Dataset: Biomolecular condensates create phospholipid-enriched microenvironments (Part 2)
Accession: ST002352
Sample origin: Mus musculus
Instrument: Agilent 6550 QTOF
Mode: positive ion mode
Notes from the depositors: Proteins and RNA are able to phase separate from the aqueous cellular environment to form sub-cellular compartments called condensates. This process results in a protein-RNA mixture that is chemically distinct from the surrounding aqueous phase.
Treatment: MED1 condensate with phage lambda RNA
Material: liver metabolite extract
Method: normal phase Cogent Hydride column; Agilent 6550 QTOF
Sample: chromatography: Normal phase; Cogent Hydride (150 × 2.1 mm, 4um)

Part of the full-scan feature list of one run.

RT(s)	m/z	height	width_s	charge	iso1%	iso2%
91	348.3	1.1e5	3	1	28	-
91	432.2	9.9e4	9	1	28	-
91	445.3	9.6e4	9	1	30	-
91	480.3	8.1e4	5	-	-	-
91	409.3	6.2e4	6	1	29	-
91	533.3	6.1e4	4	1	33	-
91	105.1	4.6e4	7	-	-	-
91	267.1	4.5e4	6	-	-	-
91	498.3	3.9e4	5	-	-	-
92	334.3	9.6e4	5	1	29	-
92	412.4	7.0e4	7	1	30	-
92	319.3	6.3e4	6	1	22	-
92	333.3	6.2e4	6	-	-	-
93	368.3	2.4e5	9	1	29	-
93	386.3	1.5e5	4	-	-	-
93	366.3	1.3e5	9	1	25	-
93	448.4	1.1e5	4	1	27	-
93	400.3	8.6e4	3	1	40	-
93	414.3	6.6e4	5	1	32	-
93	191.2	3.8e4	7	-	-	-
94	370.3	5.0e5	6	1	27	6
94	376.3	1.1e5	4	-	-	-
94	384.3	8.5e4	11	-	-	-
94	298.3	6.7e4	6	-	-	-
94	299.3	5.7e4	11	-	-	-
94	422.4	5.4e4	5	1	20	-
94	308.3	5.4e4	4	1	34	-
94	283.2	5.4e4	11	1	24	-
94	313.3	5.4e4	13	-	-	-
94	351.3	5.1e4	10	-	-	-
94	311.3	4.4e4	14	-	-	-
94	325.3	4.3e4	14	-	-	-
94	239.2	4.0e4	10	-	-	-
94	211.1	3.9e4	11	-	-	-
94	356.3	3.8e4	8	-	-	-
95	394.3	3.2e5	6	1	27	5
95	350.3	2.0e5	9	1	27	-
95	256.2	1.4e5	5	1	21	26
95	400.3	1.2e5	5	1	28	-
95	377.3	1.2e5	6	-	-	-
95	492.4	8.9e4	4	-	-	-
95	297.2	7.3e4	12	1	21	-
95	269.2	6.8e4	13	-	-	-
95	255.2	6.6e4	9	-	-	-
95	269.2	6.4e4	8	-	-	-
95	241.2	5.3e4	13	-	-	-
95	420.3	5.3e4	3	-	-	-
95	296.3	5.1e4	6	-	-	-
95	327.3	4.7e4	8	-	-	-
95	402.3	4.5e4	6	1	29	-
95	428.4	4.4e4	12	1	32	-
95	97.1	4.2e4	17	-	-	-
95	414.3	4.1e4	7	-	-	-
95	382.3	4.1e4	13	-	-	-
96	372.3	2.7e5	6	1	23	-
96	255.2	9.8e4	8	-	-	-
96	280.3	6.4e4	7	-	-	-
96	380.3	5.5e4	5	1	28	-
96	341.3	4.9e4	58	-	-	-
96	314.3	4.2e4	10	-	-	-
97	386.3	2.1e5	8	1	25	13
97	458.3	1.5e5	4	1	28	-
98	229.2	2.0e5	6	-	-	-
98	420.3	1.2e5	4	-	-	-
98	382.0	1.1e5	22	1	14	-
98	466.4	9.8e4	4	1	35	-
98	536.4	5.5e4	4	-	-	-
98	286.2	4.9e4	7	-	-	-
98	401.2	4.8e4	6	-	-	-
98	384.0	4.2e4	22	-	-	-
99	438.4	5.8e5	5	1	26	5
99	59.1	9.9e4	13	-	-	-
99	272.2	6.9e4	13	1	22	-
99	452.4	5.8e4	5	-	-	-
99	283.1	5.3e4	10	-	-	-
99	256.2	4.7e4	6	-	-	-
100	251.0	5.3e5	12	1	3	-
100	214.2	1.9e5	5	1	16	-
100	344.3	1.2e5	4	-	-	-
100	654.3	9.4e4	13	-	-	-
100	388.3	7.3e4	6	-	-	-
100	279.1	3.8e4	4	-	-	-
101	502.4	2.5e5	4	-	-	-
101	316.3	2.1e5	3	-	-	-
101	376.3	1.9e5	4	-	-	-
101	181.0	1.8e5	4	-	-	-
101	424.4	1.2e5	5	1	31	-
101	200.2	6.9e4	4	-	-	-
101	453.4	6.0e4	4	-	-	-
101	258.2	5.3e4	14	1	20	-
101	359.3	5.1e4	8	-	-	-
101	239.1	4.1e4	3	-	-	-
102	482.4	8.0e5	4	1	26	-
102	288.3	3.1e5	3	-	-	-
102	546.4	2.2e5	3	-	-	-
102	468.4	1.3e5	4	-	-	-
102	510.4	1.1e5	4	1	30	-
102	464.3	7.0e4	5	1	32	-
102	496.4	6.4e4	4	-	-	-
102	402.3	4.2e4	13	-	-	-
102	537.1	4.1e4	7	-	-	-
103	533.3	1.7e6	4	1	27	8
103	480.3	1.1e6	4	1	27	8
103	526.4	6.0e5	4	1	31	-
103	498.3	5.9e5	4	1	31	-
103	570.5	5.8e5	4	1	34	-
103	516.3	4.9e5	4	1	30	-
103	315.1	4.7e5	10	1	12	-
103	462.3	2.3e5	4	1	32	-
103	554.3	2.0e5	5	1	27	14
103	516.2	1.8e5	7	1	27	-
103	210.1	1.8e5	3	-	-	-
103	512.4	1.1e5	3	-	-	-
103	531.3	9.8e4	4	-	-	-
103	514.3	9.2e4	4	-	-	-
103	556.4	8.6e4	5	-	-	-
103	590.2	5.5e4	3	-	-	-
103	642.5	5.4e4	4	-	-	-
103	656.5	3.8e4	3	-	-	-
104	264.1	1.2e5	15	-	-	-
104	634.5	1.1e5	4	-	-	-
104	728.6	4.6e4	5	-	-	-
105	292.1	3.9e5	51	-	-	-
105	228.2	1.4e5	7	-	-	-
105	808.4	1.1e5	7	-	-	-
105	620.4	4.0e4	4	-	-	-
106	307.1	1.0e7	17	1	11	2
106	614.5	3.5e5	6	1	34	7
106	329.1	1.1e5	12	-	-	-
106	345.1	6.3e4	12	-	-	-
106	174.1	4.9e4	18	-	-	-
107	59.1	8.6e4	13	-	-	-
107	257.2	6.8e4	6	-	-	-
107	600.5	6.6e4	6	-	-	-
107	700.6	4.1e4	4	-	-	-
108	678.5	1.2e5	5	-	-	-
108	686.5	4.8e4	7	-	-	-
109	772.6	8.6e4	5	-	-	-
110	658.5	3.1e5	6	1	36	-
111	744.6	4.5e4	5	-	-	-
113	331.1	3.7e5	140	1	12	9
113	722.5	5.8e4	8	1	41	-
115	816.6	4.3e4	10	1	49	-
117	121.1	3.8e4	93	-	-	-
118	419.1	4.0e4	38	-	-	-
120	201.1	1.3e5	103	-	-	-
121	702.5	9.6e4	19	1	41	-
121	241.2	7.2e4	24	-	-	-
122	325.3	4.0e4	113	-	-	-
124	283.3	5.3e4	124	-	-	-
125	241.2	7.4e4	27	1	21	-
125	299.3	6.2e4	45	-	-	-
125	271.2	4.9e4	121	-	-	-
125	327.3	4.8e4	50	-	-	-
126	255.2	7.2e4	53	1	24	-
126	213.2	4.4e4	64	-	-	-
127	227.2	6.5e4	20	-	-	-
127	285.2	5.7e4	118	-	-	-
127	353.2	5.5e4	127	-	-	-
127	297.3	5.4e4	123	1	31	-
128	269.2	7.5e4	13	-	-	-
128	213.2	5.3e4	26	-	-	-
128	257.2	4.6e4	128	-	-	-
129	89.1	1.9e5	48	-	-	-
129	255.2	6.1e4	54	-	-	-
129	313.3	6.1e4	122	-	-	-
129	227.2	5.6e4	47	-	-	-
131	609.1	5.3e4	103	-	-	-
132	241.2	7.4e4	32	-	-	-
133	243.2	3.9e4	49	-	-	-
134	327.3	4.0e4	122	-	-	-
138	244.2	1.9e5	23	1	17	-
138	614.5	5.6e4	24	1	35	-
139	226.2	2.1e5	34	-	-	-
142	746.6	6.7e4	19	1	42	-
143	230.2	6.6e4	46	-	-	-
144	212.2	7.7e4	39	-	-	-
145	250.1	8.8e5	23	1	12	-
151	537.3	8.1e4	19	-	-	-
151	901.2	6.3e4	117	-	-	-
151	658.5	5.9e4	21	-	-	-
158	123.1	9.3e6	19	1	6	-
159	373.0	1.0e5	17	-	-	-
159	759.4	3.8e4	18	1	44	-
160	790.6	4.1e4	19	1	45	-
164	298.1	2.4e5	26	-	-	-
164	255.2	6.9e4	9	-	-	-
165	213.2	5.2e4	16	-	-	-
166	269.2	7.6e4	78	-	-	-
167	227.2	5.9e4	23	-	-	-
170	241.2	7.6e4	70	-	-	-
170	142.0	5.4e4	17	-	-	-
170	213.2	5.1e4	11	-	-	-
172	299.3	5.5e4	83	-	-	-
174	227.2	5.7e4	11	-	-	-
182	227.2	4.8e4	55	-	-	-
185	61.0	2.2e5	20	-	-	-
185	195.1	1.4e5	17	-	-	-
185	638.1	5.6e4	117	1	32	-
186	746.6	3.9e4	27	1	43	-
